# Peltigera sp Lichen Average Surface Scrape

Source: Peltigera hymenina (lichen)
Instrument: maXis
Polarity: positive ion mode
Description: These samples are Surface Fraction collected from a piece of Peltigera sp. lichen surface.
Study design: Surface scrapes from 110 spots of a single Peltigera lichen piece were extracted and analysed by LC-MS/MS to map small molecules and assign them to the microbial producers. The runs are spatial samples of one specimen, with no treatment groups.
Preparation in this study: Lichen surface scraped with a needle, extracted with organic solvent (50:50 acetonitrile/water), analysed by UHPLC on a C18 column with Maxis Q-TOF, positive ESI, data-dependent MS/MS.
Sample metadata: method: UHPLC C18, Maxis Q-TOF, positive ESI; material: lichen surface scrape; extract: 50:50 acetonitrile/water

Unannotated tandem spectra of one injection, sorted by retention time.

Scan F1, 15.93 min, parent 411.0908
107.969,5|148.063,5|163.154,4|191.099,4|193.058,5|203.190,4|232.280,4|245.233,4|263.249,6|271.243,4|276.176,4|277.142,5|281.907,4|300.086,4|312.306,4|313.221,4|318.314,4|350.154,4|351.153,4|355.260,4|367.137,4|371.264,4|378.280,4|409.184,4|409.253,4|409.300,4|409.360,5|411.095,100

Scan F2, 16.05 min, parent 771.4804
216.180,9|223.127,7|226.954,12|256.148,8|301.143,10|303.173,8|305.287,7|333.824,7|349.927,7|371.256,7|430.920,7|441.290,7|447.925,7|473.984,8|477.249,7|493.330,7|494.339,8|539.372,8|566.828,7|586.504,7|632.723,8|707.699,8|757.297,8|758.579,8|767.662,7|767.977,8|768.501,10|771.485,100

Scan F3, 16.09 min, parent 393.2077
122.056,7|136.956,8|176.113,9|182.044,8|239.146,7|240.148,9|261.125,7|267.187,7|268.174,7|269.185,7|271.220,9|279.057,8|327.927,7|335.211,8|347.048,9|348.967,7|349.194,7|351.149,6|353.331,9|354.218,7|359.742,7|377.301,5|391.236,6|391.292,12|393.209,100

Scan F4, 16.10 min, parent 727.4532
200.946,4|215.131,6|226.953,5|234.973,5|252.881,4|265.959,5|298.251,5|302.210,5|313.228,4|350.747,6|372.722,5|415.141,4|415.850,6|422.210,5|445.259,6|447.900,4|467.308,4|478.210,5|517.155,5|562.165,7|565.871,4|611.797,5|641.376,10|642.952,5|674.203,6|693.449,5|708.541,5|727.459,100

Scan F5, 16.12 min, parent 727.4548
187.060,3|253.831,5|274.145,5|284.846,3|301.135,5|321.240,3|354.908,4|371.160,4|447.252,3|447.357,3|452.338,3|456.547,3|456.849,3|478.450,4|521.606,3|541.997,3|554.505,3|568.217,4|569.380,4|573.763,4|590.275,3|634.231,4|658.258,4|723.314,3|723.699,5|725.242,6|725.601,4|727.460,100

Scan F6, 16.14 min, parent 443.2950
141.074,6|155.897,5|165.066,5|184.888,6|213.124,4|227.086,5|269.322,5|275.181,5|299.159,6|308.891,4|314.201,6|334.104,5|337.025,6|359.950,5|366.375,6|397.317,10|410.248,6|441.253,5|441.291,9|441.333,8|441.379,8|441.474,7|443.297,100

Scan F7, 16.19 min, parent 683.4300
127.033,3|211.101,3|270.289,2|287.697,4|289.188,3|296.093,3|305.158,3|331.167,3|352.302,3|365.662,3|379.911,2|389.129,4|434.339,3|438.893,2|455.548,3|456.750,2|486.278,3|578.936,3|593.043,3|617.050,2|628.364,2|644.875,3|662.435,3|663.373,3|678.234,3|679.482,3|680.200,3|683.432,100

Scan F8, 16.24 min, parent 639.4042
127.042,1|172.787,2|198.922,2|199.088,2|200.946,1|217.112,2|251.161,2|309.201,2|353.237,2|365.201,2|380.186,2|384.276,2|465.396,2|483.915,2|519.330,2|541.440,2|541.533,2|554.298,2|560.307,1|573.433,2|576.760,1|587.294,2|588.496,2|597.413,2|611.284,2|618.732,2|628.743,2|639.409,100

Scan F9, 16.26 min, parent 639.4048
153.933,3|155.066,3|191.110,3|219.122,2|248.218,2|255.015,3|257.206,3|266.052,2|274.867,3|290.140,4|317.076,3|319.376,3|349.231,3|349.893,3|353.244,3|356.285,3|427.111,3|449.426,3|470.705,3|481.331,3|542.302,3|551.714,4|600.648,3|618.400,3|622.485,3|631.621,3|635.503,3|639.406,100

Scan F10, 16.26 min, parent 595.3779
186.086,2|188.109,3|199.096,3|226.963,3|233.145,3|303.143,2|313.284,2|314.271,2|317.228,3|331.176,3|348.755,3|419.270,3|441.926,2|446.927,3|459.029,2|467.382,3|469.228,3|493.971,2|499.929,3|509.264,4|509.507,2|520.619,3|532.823,2|563.142,2|572.661,3|591.372,2|593.072,2|595.382,100

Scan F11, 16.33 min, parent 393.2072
143.043,10|145.100,16|155.081,9|156.978,8|157.092,8|173.013,8|173.128,9|175.113,9|187.109,9|195.116,8|197.013,9|212.152,8|222.188,9|225.123,9|263.184,11|267.169,8|318.236,9|360.966,11|365.222,9|375.228,8|375.303,36|376.309,17|378.295,9|390.375,10|391.162,8|391.303,9|391.339,9|393.206,100

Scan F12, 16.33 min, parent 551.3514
60.909,2|117.959,2|139.072,2|156.076,2|161.197,2|171.059,2|180.038,2|184.891,2|185.110,2|199.096,2|200.100,2|200.949,2|217.071,2|242.280,2|327.837,2|336.806,2|377.382,2|425.211,3|450.777,2|457.525,2|465.253,5|466.252,3|486.335,2|496.288,2|527.335,2|531.282,2|549.436,2|551.355,100

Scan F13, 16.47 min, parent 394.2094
90.975,43|121.066,39|121.101,56|150.027,40|150.986,46|151.074,52|161.137,55|183.171,37|185.135,55|191.069,41|197.124,48|225.087,55|251.102,61|251.181,47|268.161,77|268.183,39|271.147,100|293.216,42|295.172,43|297.236,29|360.207,43|376.304,43|380.268,48|392.253,48|392.310,33

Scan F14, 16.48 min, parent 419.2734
144.992,4|149.028,4|155.056,3|159.082,3|171.060,3|194.976,3|219.131,3|221.122,3|244.996,3|254.221,3|265.015,3|283.172,3|293.136,5|295.347,3|317.186,4|332.822,4|333.134,3|337.270,3|349.178,3|360.895,3|365.975,3|381.445,3|387.855,3|399.771,3|405.345,4|417.230,3|417.366,3|419.277,100

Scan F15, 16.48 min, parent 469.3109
116.978,9|173.077,17|192.185,10|265.969,7|302.145,8|391.327,7|405.333,8|407.174,9|409.366,7|449.232,8|461.169,7|466.300,6|467.324,12|467.796,7|469.317,100

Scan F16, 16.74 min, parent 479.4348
126.115,2|137.128,3|172.019,2|177.060,2|186.152,3|201.059,2|216.924,3|225.143,5|227.145,3|369.211,3|401.197,2|403.956,3|410.797,2|419.426,2|421.361,9|422.356,4|423.376,6|425.420,2|436.281,3|442.309,2|460.806,2|461.428,25|462.428,14|463.428,5|475.333,3|477.268,3|477.514,2|479.437,100

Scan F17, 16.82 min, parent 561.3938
172.892,9|173.081,11|177.163,11|207.152,8|248.080,10|252.820,8|288.917,16|331.110,8|337.164,11|357.883,8|383.660,8|399.169,8|419.279,8|468.226,11|473.989,11|474.756,8|502.952,9|504.998,8|523.379,8|541.116,9|542.344,9|542.835,8|544.348,8|559.422,7|561.395,100

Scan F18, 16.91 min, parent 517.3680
163.014,9|173.013,8|174.025,9|187.036,24|188.035,8|202.144,9|213.052,8|236.139,7|237.147,8|262.110,9|294.834,7|303.197,10|333.232,6|337.070,11|355.076,6|372.196,6|376.953,11|379.904,5|392.253,8|477.488,9|499.356,6|514.362,7|515.360,11|517.373,100

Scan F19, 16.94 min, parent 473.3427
58.966,12|143.086,10|220.944,10|240.966,8|244.996,8|257.184,10|263.016,8|276.003,8|278.134,8|280.982,9|298.021,10|299.703,8|306.296,9|309.200,8|340.722,8|361.004,7|389.020,18|389.200,7|390.017,9|390.953,8|391.028,8|393.030,9|421.785,9|428.272,10|432.918,8|466.148,8|470.339,8|473.342,100

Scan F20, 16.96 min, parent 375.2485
79.914,4|109.101,4|131.090,5|131.927,4|185.135,5|203.147,4|251.184,5|252.197,4|259.129,3|260.209,3|279.180,5|309.207,16|310.216,4|311.245,4|325.862,4|336.123,4|336.736,4|340.692,4|355.013,4|371.701,4|373.162,3|373.218,4|375.251,100

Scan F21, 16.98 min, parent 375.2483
123.043,8|142.978,6|145.998,5|182.969,5|209.133,6|265.761,5|276.175,5|293.179,5|305.155,5|309.203,10|310.218,6|329.246,7|332.161,6|341.111,5|343.324,6|359.040,6|373.155,5|373.260,5|375.248,100

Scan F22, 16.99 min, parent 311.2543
84.039,4|127.110,3|143.813,6|151.044,2|156.995,4|165.054,18|173.120,3|181.186,3|186.154,3|189.016,4|217.854,3|221.148,4|228.239,3|237.027,4|239.165,4|252.979,3|263.265,6|269.283,3|299.238,3|309.122,4|309.202,100|311.255,51

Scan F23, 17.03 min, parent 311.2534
84.931,6|108.986,9|125.087,8|140.085,6|165.051,9|167.899,6|176.042,7|221.148,7|227.020,17|241.102,6|255.861,8|265.157,7|267.037,8|279.183,7|292.971,6|300.062,8|309.009,10|309.134,5|309.199,54|311.255,100

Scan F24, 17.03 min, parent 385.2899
149.126,8|163.065,6|179.787,8|217.100,6|232.915,9|250.122,7|295.367,6|296.364,7|313.182,7|329.254,5|341.387,8|371.233,9|383.269,7|383.314,7|385.291,100

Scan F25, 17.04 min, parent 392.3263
100.992,7|105.070,8|133.102,8|141.090,7|143.045,6|144.080,6|147.104,7|152.804,7|154.890,6|170.096,5|172.106,7|174.129,5|174.797,5|175.145,6|195.012,6|198.120,5|207.166,8|223.150,9|249.166,6|252.175,8|264.193,6|267.201,11|297.232,6|317.299,6|337.127,6|389.290,7|390.265,6|392.331,100

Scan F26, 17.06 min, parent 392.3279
107.085,7|119.082,7|123.109,7|137.128,8|146.137,8|157.102,7|158.087,8|159.117,8|170.096,8|172.110,13|173.083,7|174.127,9|175.132,7|253.191,14|270.002,11|291.012,8|336.302,10|341.240,10|349.180,8|349.351,8|360.241,7|374.338,9|383.964,7|384.917,8|386.735,9|389.322,8|390.253,8|392.330,100

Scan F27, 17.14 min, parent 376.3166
120.065,6|121.104,6|135.119,6|136.890,7|175.040,7|190.170,7|195.115,6|205.195,7|221.154,7|236.237,7|238.906,6|259.802,6|278.240,6|301.294,7|303.159,6|309.198,7|311.248,6|329.236,18|347.426,8|349.317,8|353.844,8|358.071,6|359.063,6|360.199,6|374.189,8|374.272,6|374.296,8|376.318,100

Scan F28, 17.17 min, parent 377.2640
121.097,1|130.830,2|146.118,1|157.099,1|165.171,2|177.171,2|191.840,1|195.120,1|205.092,1|235.220,2|251.180,1|252.184,3|286.713,1|287.340,1|292.127,2|300.707,1|307.157,1|307.768,1|309.198,2|320.267,1|332.248,1|336.039,1|341.939,2|359.078,1|359.218,1|374.068,1|375.295,3|377.268,100

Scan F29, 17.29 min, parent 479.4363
125.108,13|177.789,11|243.242,11|252.046,8|291.070,9|319.124,10|319.800,9|321.323,16|330.661,11|331.722,9|373.222,9|385.995,9|413.277,9|419.247,8|421.358,19|422.369,9|426.704,11|436.134,9|440.079,9|441.297,17|458.335,11|459.408,10|460.182,9|461.427,32|462.432,22|477.314,8|477.411,11|479.438,100

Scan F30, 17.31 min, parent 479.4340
125.107,8|220.131,7|225.144,13|226.127,6|283.279,7|318.144,8|321.345,7|333.944,7|335.211,7|337.137,7|359.082,8|366.966,7|369.138,7|373.199,9|377.216,7|400.722,7|421.358,10|423.401,7|425.373,9|439.282,7|442.014,10|445.809,7|455.280,7|461.429,45|462.428,12|477.189,7|477.425,15|479.437,100
